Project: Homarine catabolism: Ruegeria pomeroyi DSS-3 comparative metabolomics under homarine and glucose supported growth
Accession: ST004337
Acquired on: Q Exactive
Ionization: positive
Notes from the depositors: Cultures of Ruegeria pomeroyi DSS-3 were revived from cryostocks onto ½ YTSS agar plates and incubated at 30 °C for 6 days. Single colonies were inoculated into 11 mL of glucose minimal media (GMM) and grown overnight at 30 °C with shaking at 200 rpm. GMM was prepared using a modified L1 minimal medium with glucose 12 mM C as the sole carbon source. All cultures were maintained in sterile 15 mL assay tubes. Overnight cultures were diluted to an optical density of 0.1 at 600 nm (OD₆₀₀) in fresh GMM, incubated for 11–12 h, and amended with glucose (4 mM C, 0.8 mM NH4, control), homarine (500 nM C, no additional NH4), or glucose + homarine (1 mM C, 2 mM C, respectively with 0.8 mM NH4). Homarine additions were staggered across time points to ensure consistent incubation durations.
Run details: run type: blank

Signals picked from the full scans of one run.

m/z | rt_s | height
149.082 | 203 | 7.3e4
100.051 | 203 | 6.5e4
115.087 | 203 | 6.4e4
152.082 | 203 | 5.7e4
89.071 | 203 | 5.6e4
145.097 | 203 | 4.9e4
108.056 | 203 | 3.6e4
139.087 | 203 | 3.0e4
138.103 | 203 | 2.9e4
144.077 | 203 | 2.7e4
84.045 | 203 | 2.1e4
154.073 | 203 | 1.8e4
203.106 | 203 | 1.8e4
169.072 | 203 | 1.7e4
170.129 | 203 | 1.5e4
237.196 | 203 | 1.4e4
278.903 | 205 | 3.0e4
405.199 | 206 | 1.5e4
188.128 | 207 | 1.8e4
167.107 | 207 | 1.7e4
367.094 | 208 | 1.6e4
122.060 | 208 | 1.6e4
170.078 | 209 | 5.6e4
139.050 | 209 | 4.6e4
279.889 | 209 | 2.3e4
125.079 | 210 | 3.3e4
150.027 | 210 | 2.2e4
170.100 | 211 | 3.8e4
152.067 | 213 | 4.4e4
133.064 | 213 | 2.7e4
172.097 | 214 | 1.7e4
139.096 | 214 | 1.5e4
708.511 | 214 | 1.4e4
168.065 | 215 | 2.1e4
394.353 | 215 | 2.1e4
172.091 | 216 | 1.2e5
87.092 | 216 | 7.9e4
89.072 | 216 | 6.7e4
145.097 | 216 | 4.7e4
169.108 | 216 | 3.0e4
97.084 | 216 | 2.5e4
132.077 | 216 | 2.5e4
131.082 | 216 | 2.4e4
142.061 | 216 | 1.9e4
121.089 | 216 | 1.6e4
154.080 | 216 | 7.7e4
72.045 | 216 | 1.6e4
246.243 | 216 | 1.4e4
154.050 | 217 | 7.9e4
124.039 | 217 | 7.7e4
231.985 | 217 | 3.1e4
277.890 | 217 | 2.0e4
220.170 | 217 | 1.5e4
136.087 | 218 | 4.2e4
538.163 | 218 | 2.1e4
78.956 | 219 | 1.8e4
350.326 | 219 | 1.6e4
209.154 | 219 | 1.6e4
365.316 | 219 | 1.5e4
284.295 | 219 | 1.5e4
272.258 | 220 | 1.6e4
352.259 | 220 | 1.6e4
257.150 | 221 | 1.5e4
134.060 | 222 | 6.6e4
173.100 | 222 | 4.4e4
160.060 | 222 | 2.8e4
132.056 | 222 | 1.6e4
244.118 | 222 | 1.4e4
252.109 | 223 | 6.6e4
148.095 | 223 | 2.1e4
124.087 | 224 | 1.4e5
140.082 | 224 | 1.2e5
141.066 | 224 | 1.1e5
149.082 | 224 | 5.7e4
152.082 | 224 | 4.1e4
135.067 | 224 | 2.2e4
174.185 | 224 | 1.6e4
383.217 | 224 | 1.6e4
240.171 | 225 | 1.5e4
132.077 | 225 | 1.5e4
367.332 | 226 | 1.9e4
336.311 | 226 | 1.7e4
302.147 | 226 | 1.4e4
111.081 | 229 | 1.6e4
108.905 | 230 | 5.1e4
276.108 | 230 | 1.6e4
116.071 | 232 | 1.0e5
218.073 | 232 | 1.7e4
207.984 | 233 | 2.9e4
101.108 | 235 | 1.8e4
186.112 | 235 | 1.5e4
181.123 | 235 | 1.4e4
167.107 | 235 | 1.4e4
321.866 | 236 | 2.5e4
191.070 | 236 | 1.5e4
211.108 | 236 | 1.5e4
318.300 | 236 | 1.5e4
106.065 | 236 | 1.5e4
84.045 | 236 | 1.5e4
172.097 | 237 | 2.9e4
380.337 | 237 | 1.8e4
253.979 | 237 | 1.5e4
245.095 | 237 | 1.5e4
72.081 | 238 | 9.6e4
105.045 | 238 | 6.2e4
365.316 | 238 | 1.6e4
124.095 | 238 | 1.4e4
397.912 | 239 | 1.9e4
325.865 | 239 | 1.7e4
164.107 | 239 | 1.7e4
275.117 | 239 | 1.5e4
89.060 | 239 | 1.5e4
106.905 | 240 | 6.3e4
244.264 | 240 | 3.7e4
262.124 | 240 | 2.2e4
189.955 | 240 | 1.7e4
336.311 | 240 | 1.4e4
194.067 | 241 | 3.5e4
610.184 | 241 | 1.7e4
81.045 | 242 | 1.4e5
151.097 | 242 | 1.4e5
136.087 | 242 | 1.4e5
126.066 | 242 | 1.3e5
84.056 | 242 | 1.2e5
154.097 | 242 | 1.1e5
85.077 | 242 | 1.1e5
128.082 | 242 | 8.7e4
127.087 | 242 | 8.3e4
152.082 | 242 | 8.2e4
108.056 | 242 | 7.7e4
117.066 | 242 | 7.6e4
156.077 | 242 | 7.2e4
100.051 | 242 | 6.6e4
145.097 | 242 | 5.6e4
153.077 | 242 | 5.3e4
169.108 | 242 | 5.0e4
115.087 | 242 | 4.8e4
150.103 | 242 | 4.6e4
144.077 | 242 | 4.4e4
143.081 | 242 | 4.1e4
126.103 | 242 | 3.9e4
148.087 | 242 | 3.8e4
209.103 | 242 | 3.5e4
116.082 | 242 | 3.3e4
139.087 | 242 | 3.2e4
142.061 | 242 | 2.8e4
233.113 | 242 | 2.7e4
156.113 | 242 | 2.0e4
137.071 | 242 | 1.9e4
121.076 | 242 | 1.8e4
129.102 | 242 | 1.7e4
68.050 | 242 | 1.7e4
170.129 | 242 | 1.5e4
217.159 | 243 | 1.5e4
228.232 | 244 | 7.6e4
205.984 | 244 | 2.5e4
142.117 | 244 | 1.8e4
125.096 | 244 | 1.4e4
191.961 | 245 | 6.8e4
323.865 | 245 | 3.4e4
340.268 | 245 | 3.0e4
399.911 | 245 | 1.7e4
191.955 | 245 | 1.6e4
172.152 | 245 | 1.4e4
150.113 | 246 | 8.7e4
106.075 | 246 | 1.5e4
231.251 | 246 | 1.5e4
256.263 | 247 | 3.7e4
161.128 | 248 | 8.5e4
180.121 | 248 | 5.4e4
186.185 | 248 | 2.3e4
163.094 | 248 | 1.8e4
230.248 | 249 | 8.9e4
65.027 | 249 | 2.5e4
188.032 | 249 | 1.9e4
132.078 | 250 | 1.9e4
150.091 | 250 | 1.7e4
185.154 | 250 | 1.5e4
315.301 | 251 | 4.6e4
552.871 | 251 | 1.5e4
408.368 | 252 | 1.5e4
225.196 | 252 | 1.4e4
78.956 | 253 | 1.7e4
172.133 | 254 | 1.5e4
680.480 | 255 | 2.7e4
121.043 | 256 | 2.2e4
478.865 | 256 | 1.6e4
174.112 | 257 | 1.7e4
302.147 | 257 | 1.4e4
109.076 | 261 | 1.6e5
176.093 | 261 | 1.5e5
143.081 | 261 | 1.4e5
99.092 | 261 | 1.3e5
148.087 | 261 | 1.3e5
195.088 | 261 | 1.2e5
129.066 | 261 | 1.1e5
139.087 | 261 | 1.1e5
85.040 | 261 | 1.1e5
100.087 | 261 | 1.0e5
195.123 | 261 | 1.0e5
141.066 | 261 | 9.9e4
130.061 | 261 | 9.6e4
129.102 | 261 | 9.6e4
232.119 | 261 | 9.0e4
96.056 | 261 | 9.0e4
204.124 | 261 | 7.8e4
107.061 | 261 | 7.6e4
233.114 | 261 | 7.3e4
127.062 | 261 | 7.3e4
157.097 | 261 | 7.3e4
103.051 | 261 | 6.7e4
234.135 | 261 | 6.6e4
111.067 | 261 | 6.3e4
100.040 | 261 | 6.1e4
127.050 | 261 | 6.1e4
115.050 | 261 | 5.7e4
132.077 | 261 | 5.1e4
159.076 | 261 | 4.8e4
120.056 | 261 | 4.8e4
217.108 | 261 | 4.3e4
121.076 | 261 | 4.2e4
114.055 | 261 | 4.2e4
262.142 | 261 | 3.9e4
111.080 | 261 | 3.7e4
153.102 | 261 | 3.3e4
244.119 | 261 | 3.2e4
170.129 | 261 | 2.8e4
72.045 | 261 | 2.7e4
228.123 | 261 | 2.6e4
266.160 | 261 | 2.0e4
145.986 | 262 | 1.9e4
405.200 | 262 | 1.8e4
382.149 | 264 | 1.7e4
182.048 | 265 | 1.9e4
142.086 | 266 | 2.1e4
202.217 | 266 | 1.6e4
168.113 | 267 | 3.7e4
69.045 | 268 | 3.7e4
151.123 | 268 | 1.8e4
383.217 | 268 | 1.7e4
124.087 | 269 | 1.6e5
103.087 | 269 | 1.6e5
128.082 | 269 | 1.5e5
84.056 | 269 | 1.4e5
126.066 | 269 | 1.4e5
122.071 | 269 | 1.4e5
85.077 | 269 | 1.3e5
154.097 | 269 | 1.3e5
151.097 | 269 | 1.3e5
115.087 | 269 | 1.2e5
113.071 | 269 | 1.2e5
114.066 | 269 | 1.1e5
145.097 | 269 | 1.0e5
169.108 | 269 | 9.8e4
100.051 | 269 | 8.6e4
152.082 | 269 | 7.2e4
126.103 | 269 | 6.2e4
130.061 | 269 | 5.2e4
153.077 | 269 | 5.0e4
103.051 | 269 | 4.4e4
141.066 | 269 | 3.7e4
117.103 | 269 | 3.5e4
100.087 | 269 | 3.5e4
233.114 | 269 | 2.4e4
161.092 | 269 | 2.1e4
60.058 | 270 | 7.1e4
160.097 | 270 | 1.6e4
268.154 | 271 | 1.5e4
209.154 | 271 | 1.4e4
405.135 | 273 | 6.4e4
385.158 | 273 | 1.6e4
89.060 | 274 | 1.5e4
355.368 | 274 | 1.5e4
144.102 | 274 | 1.5e4
133.064 | 276 | 2.9e4
229.191 | 277 | 1.4e4
296.046 | 278 | 1.8e4
404.032 | 280 | 2.1e4
384.156 | 280 | 4.3e4
123.941 | 280 | 2.8e4
97.084 | 280 | 2.0e4
192.944 | 281 | 2.5e4
148.993 | 282 | 3.0e4
277.922 | 282 | 2.2e4
382.150 | 282 | 2.1e4
397.270 | 282 | 1.5e4
134.090 | 283 | 3.2e4
112.062 | 284 | 6.7e4
135.097 | 284 | 4.9e4
67.030 | 284 | 1.9e4
108.964 | 284 | 1.5e4
242.158 | 284 | 1.5e4
275.117 | 285 | 1.6e4
133.084 | 285 | 1.6e4
180.096 | 286 | 1.7e4
107.967 | 287 | 1.1e5
319.055 | 288 | 4.9e4
158.081 | 288 | 1.9e4
71.061 | 288 | 1.7e4
136.087 | 288 | 1.6e4
181.102 | 289 | 1.3e5
478.865 | 289 | 1.6e4
240.170 | 289 | 1.4e4
122.060 | 289 | 1.4e4
182.109 | 290 | 2.4e4
304.284 | 290 | 1.8e4
273.089 | 291 | 1.1e5
170.060 | 291 | 4.4e4
165.074 | 291 | 2.8e4
139.050 | 291 | 2.7e4
272.258 | 291 | 1.5e4
270.109 | 292 | 3.7e4
137.038 | 292 | 3.7e4
295.210 | 293 | 1.5e4
154.044 | 295 | 1.8e4
167.107 | 295 | 1.6e4
229.191 | 295 | 1.6e4
231.251 | 295 | 1.5e4
269.101 | 296 | 4.7e4
86.097 | 296 | 4.6e4
186.222 | 296 | 2.4e4
98.097 | 297 | 1.5e4
138.055 | 298 | 2.0e4
225.066 | 298 | 1.6e4
104.107 | 299 | 6.9e4
159.076 | 299 | 1.7e4
141.047 | 300 | 3.3e4
257.113 | 300 | 1.6e4
133.063 | 302 | 2.2e4
135.097 | 302 | 4.8e4
475.297 | 303 | 2.2e4
334.310 | 303 | 1.7e4
137.065 | 307 | 3.7e4
137.059 | 308 | 1.5e4
120.102 | 309 | 2.5e4
380.337 | 309 | 1.5e4
284.295 | 309 | 1.4e4
137.082 | 310 | 1.6e5
124.087 | 310 | 1.4e5
151.097 | 310 | 1.1e5
136.087 | 310 | 9.9e4
154.098 | 310 | 8.7e4
126.066 | 310 | 7.4e4
138.066 | 310 | 7.1e4
152.082 | 310 | 6.2e4
128.082 | 310 | 5.2e4
146.093 | 310 | 4.9e4
126.103 | 310 | 4.6e4
156.077 | 310 | 4.4e4
150.103 | 310 | 4.2e4
148.087 | 310 | 4.0e4
108.056 | 310 | 3.4e4
69.045 | 310 | 2.8e4
121.076 | 310 | 1.7e4
234.134 | 310 | 1.5e4
133.063 | 316 | 2.5e4
117.066 | 319 | 1.6e5
128.082 | 319 | 1.4e5
114.066 | 319 | 1.4e5
154.097 | 319 | 1.4e5
126.066 | 319 | 1.3e5
122.071 | 319 | 1.3e5
125.082 | 319 | 1.1e5
136.087 | 319 | 1.0e5
115.087 | 319 | 9.9e4
113.071 | 319 | 9.7e4
156.077 | 319 | 8.9e4
127.087 | 319 | 8.3e4
99.067 | 319 | 8.2e4
100.051 | 319 | 7.8e4
89.072 | 319 | 7.7e4
167.093 | 319 | 7.5e4
126.103 | 319 | 7.4e4
87.092 | 319 | 7.2e4
111.092 | 319 | 7.2e4
109.076 | 319 | 7.1e4
84.056 | 319 | 6.9e4
153.077 | 319 | 6.5e4
142.098 | 319 | 6.5e4
145.097 | 319 | 6.4e4
152.082 | 319 | 6.0e4
168.113 | 319 | 4.9e4
143.082 | 319 | 4.7e4
96.056 | 319 | 4.3e4
182.103 | 319 | 3.9e4
103.051 | 319 | 3.3e4
159.076 | 319 | 3.3e4
85.040 | 319 | 3.2e4
161.092 | 319 | 2.7e4
100.087 | 319 | 2.2e4
153.102 | 319 | 1.9e4
133.063 | 321 | 2.2e4
122.071 | 323 | 1.6e5
110.072 | 323 | 1.6e5
140.082 | 323 | 1.3e5
137.082 | 323 | 1.2e5
124.087 | 323 | 1.2e5
151.097 | 323 | 9.6e4
136.087 | 323 | 9.6e4
154.097 | 323 | 8.3e4
